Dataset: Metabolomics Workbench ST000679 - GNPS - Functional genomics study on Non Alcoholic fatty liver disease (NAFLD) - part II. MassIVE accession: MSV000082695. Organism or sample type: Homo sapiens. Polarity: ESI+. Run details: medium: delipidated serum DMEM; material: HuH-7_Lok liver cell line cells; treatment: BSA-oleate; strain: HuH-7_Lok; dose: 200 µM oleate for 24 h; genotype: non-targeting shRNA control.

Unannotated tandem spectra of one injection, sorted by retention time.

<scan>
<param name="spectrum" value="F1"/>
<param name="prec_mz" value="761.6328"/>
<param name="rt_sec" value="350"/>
<mz>703.5759 184.0735</mz>
<i>9999 2315</i>
</scan>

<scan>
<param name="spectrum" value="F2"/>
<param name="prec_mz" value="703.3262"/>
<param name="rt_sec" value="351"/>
<mz>701.3353 685.5676 184.9628 184.0734 125.0001</mz>
<i>928 2128 597 9999 894</i>
</scan>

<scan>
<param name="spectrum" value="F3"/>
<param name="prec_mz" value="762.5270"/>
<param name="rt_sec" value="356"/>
<mz>762.5346 621.4903 577.5223</mz>
<i>7514 1601 9999</i>
</scan>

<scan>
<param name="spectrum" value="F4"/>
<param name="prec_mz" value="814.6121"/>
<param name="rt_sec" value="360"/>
<mz>756.5577 629.5421 184.0734</mz>
<i>9999 1664 1197</i>
</scan>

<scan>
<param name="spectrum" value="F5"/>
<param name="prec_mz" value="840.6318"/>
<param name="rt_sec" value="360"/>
<mz>840.6207 782.5688 655.5427 184.0736</mz>
<i>3066 9999 872 984</i>
</scan>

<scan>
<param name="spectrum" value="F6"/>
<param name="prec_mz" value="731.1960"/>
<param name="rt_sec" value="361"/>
<mz>729.5727 728.5762 728.5463 727.5872 707.5786 706.5989 545.5311 186.0834 185.0767 184.0732</mz>
<i>1117 836 446 624 440 440 966 896 2039 9999</i>
</scan>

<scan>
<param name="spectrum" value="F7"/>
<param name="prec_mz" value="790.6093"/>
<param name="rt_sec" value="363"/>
<mz>790.6094 732.5565 184.0734</mz>
<i>1827 9999 1382</i>
</scan>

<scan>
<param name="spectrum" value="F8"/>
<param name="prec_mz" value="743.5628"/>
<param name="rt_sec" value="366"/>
<mz>732.5524 695.4660 684.4678 602.5162 571.4692 184.0732</mz>
<i>9999 1249 802 926 1029 1655</i>
</scan>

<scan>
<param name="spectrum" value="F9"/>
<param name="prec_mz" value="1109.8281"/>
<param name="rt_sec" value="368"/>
<mz>1109.8228 755.5526 755.5231 754.5318 733.5587 732.5518 721.5785 720.5740 720.5389 571.4646 184.0727</mz>
<i>9691 3359 2519 9760 5385 9999 469 677 781 452 987</i>
</scan>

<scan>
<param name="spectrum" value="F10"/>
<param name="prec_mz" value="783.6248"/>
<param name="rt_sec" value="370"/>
<mz>781.0776 185.0756 184.0730 124.9998</mz>
<i>1400 4258 9999 848</i>
</scan>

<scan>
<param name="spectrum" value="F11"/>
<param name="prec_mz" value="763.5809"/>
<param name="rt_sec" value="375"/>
<mz>763.5823 758.5700 746.5720 720.4591 623.5016 622.5356 622.4902 591.5371 578.5245 577.5193 187.0796 186.0768 185.0759 184.0735</mz>
<i>9999 570 404 268 3142 136 572 302 2455 293 150 444 362 841</i>
</scan>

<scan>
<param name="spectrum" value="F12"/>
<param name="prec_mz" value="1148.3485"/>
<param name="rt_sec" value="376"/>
<mz>1148.3585 806.6089 792.5241 781.5735 781.5437 780.5532 771.5855 770.5715 768.5638 759.5537 758.5673 755.5309 746.5898 746.5493 732.5536 721.4882 597.4858 184.0724</mz>
<i>1157 743 929 859 1146 7582 569 1138 884 941 9999 845 2425 1276 739 612 584 942</i>
</scan>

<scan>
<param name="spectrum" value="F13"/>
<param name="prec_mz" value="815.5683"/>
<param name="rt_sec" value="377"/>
<mz>815.5603 674.5222 630.5557 629.5494</mz>
<i>9999 4121 9486 1031</i>
</scan>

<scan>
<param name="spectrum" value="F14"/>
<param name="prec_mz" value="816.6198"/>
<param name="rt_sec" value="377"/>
<mz>758.5721 675.5323 631.5585 630.5535 184.0736</mz>
<i>9999 905 2224 469 1157</i>
</scan>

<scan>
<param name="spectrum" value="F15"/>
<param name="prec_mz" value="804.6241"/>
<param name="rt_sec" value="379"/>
<mz>804.6196 746.5731 649.5229 184.0737</mz>
<i>4477 9999 562 1427</i>
</scan>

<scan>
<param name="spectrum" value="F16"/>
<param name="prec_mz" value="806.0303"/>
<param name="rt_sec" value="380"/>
<mz>748.6109 748.5739 747.5744 747.4910 746.5643 650.5325 623.5054 601.5159 184.0740</mz>
<i>412 1312 9999 1975 456 448 1953 636 3276</i>
</scan>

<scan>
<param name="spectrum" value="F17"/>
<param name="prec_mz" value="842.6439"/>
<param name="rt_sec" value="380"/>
<mz>842.6403 784.5888 184.0732</mz>
<i>2164 9999 1039</i>
</scan>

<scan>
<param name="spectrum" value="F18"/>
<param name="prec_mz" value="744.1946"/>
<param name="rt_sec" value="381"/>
<mz>603.5213 602.5159 601.5109 600.5288 575.4978 549.4955 316.2872 315.2809 314.2800 313.2762 185.0793 184.0737</mz>
<i>9999 6465 5243 410 2493 1727 545 643 939 941 931 8351</i>
</scan>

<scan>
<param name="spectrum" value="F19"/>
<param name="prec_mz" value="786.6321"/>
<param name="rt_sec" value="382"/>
<mz>784.0791 186.0782 185.0765 184.0734 124.9998</mz>
<i>798 1895 4398 9999 416</i>
</scan>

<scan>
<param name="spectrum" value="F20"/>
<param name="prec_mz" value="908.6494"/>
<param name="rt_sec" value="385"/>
<mz>891.5884 631.5580 630.5546 629.5494</mz>
<i>2268 9999 3369 2197</i>
</scan>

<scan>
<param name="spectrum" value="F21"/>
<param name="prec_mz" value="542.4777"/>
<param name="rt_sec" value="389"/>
<mz>542.4768 525.4744 525.4464 507.4384 339.2870 311.2583 299.2575 297.2534 283.2271 271.2240 243.1919</mz>
<i>4628 520 840 9999 2185 4204 711 440 402 3581 1285</i>
</scan>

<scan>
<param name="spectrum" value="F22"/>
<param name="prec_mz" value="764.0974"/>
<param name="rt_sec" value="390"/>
<mz>721.4711 625.5132 623.4988 579.5369 185.0745 184.0734</mz>
<i>779 588 3442 9999 401 1058</i>
</scan>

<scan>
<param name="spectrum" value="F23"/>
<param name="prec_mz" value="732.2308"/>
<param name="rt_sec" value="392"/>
<mz>591.5308 185.0768 184.0733</mz>
<i>494 1097 9999</i>
</scan>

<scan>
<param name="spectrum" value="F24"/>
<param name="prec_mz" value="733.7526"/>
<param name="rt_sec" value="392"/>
<mz>185.0758 184.0732</mz>
<i>566 9999</i>
</scan>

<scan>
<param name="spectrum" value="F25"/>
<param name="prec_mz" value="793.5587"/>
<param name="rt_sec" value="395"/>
<mz>793.5607 785.5908 784.5830 652.5378 651.5367 366.3092 184.0730</mz>
<i>9999 1235 1442 7968 658 325 371</i>
</scan>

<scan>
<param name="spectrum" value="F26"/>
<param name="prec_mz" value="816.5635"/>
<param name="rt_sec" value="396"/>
<mz>816.5558 675.5355 631.5591 630.5585</mz>
<i>9999 6435 3755 538</i>
</scan>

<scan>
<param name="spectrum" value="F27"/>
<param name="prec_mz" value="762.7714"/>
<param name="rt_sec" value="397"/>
<mz>760.1628 186.0774 185.0756 184.0731 124.9999</mz>
<i>1372 3554 5785 9999 852</i>
</scan>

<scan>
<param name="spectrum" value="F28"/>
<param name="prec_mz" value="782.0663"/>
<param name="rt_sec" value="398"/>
<mz>782.0572 762.5887 761.5916 760.5890 723.4908 640.5352 599.5021 577.5353 577.5118 526.3276 185.0740 184.0733 146.9813</mz>
<i>448 4890 8432 9999 6479 733 3784 736 736 406 413 4004 678</i>
</scan>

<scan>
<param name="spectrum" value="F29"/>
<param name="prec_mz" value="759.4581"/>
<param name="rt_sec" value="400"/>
<mz>185.0744 184.0729</mz>
<i>1302 9999</i>
</scan>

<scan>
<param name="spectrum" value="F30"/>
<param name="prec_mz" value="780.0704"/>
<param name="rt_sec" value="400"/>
<mz>780.0635 651.9415 639.5370 505.3511 504.3475 478.3279</mz>
<i>9999 459 9248 428 1131 761</i>
</scan>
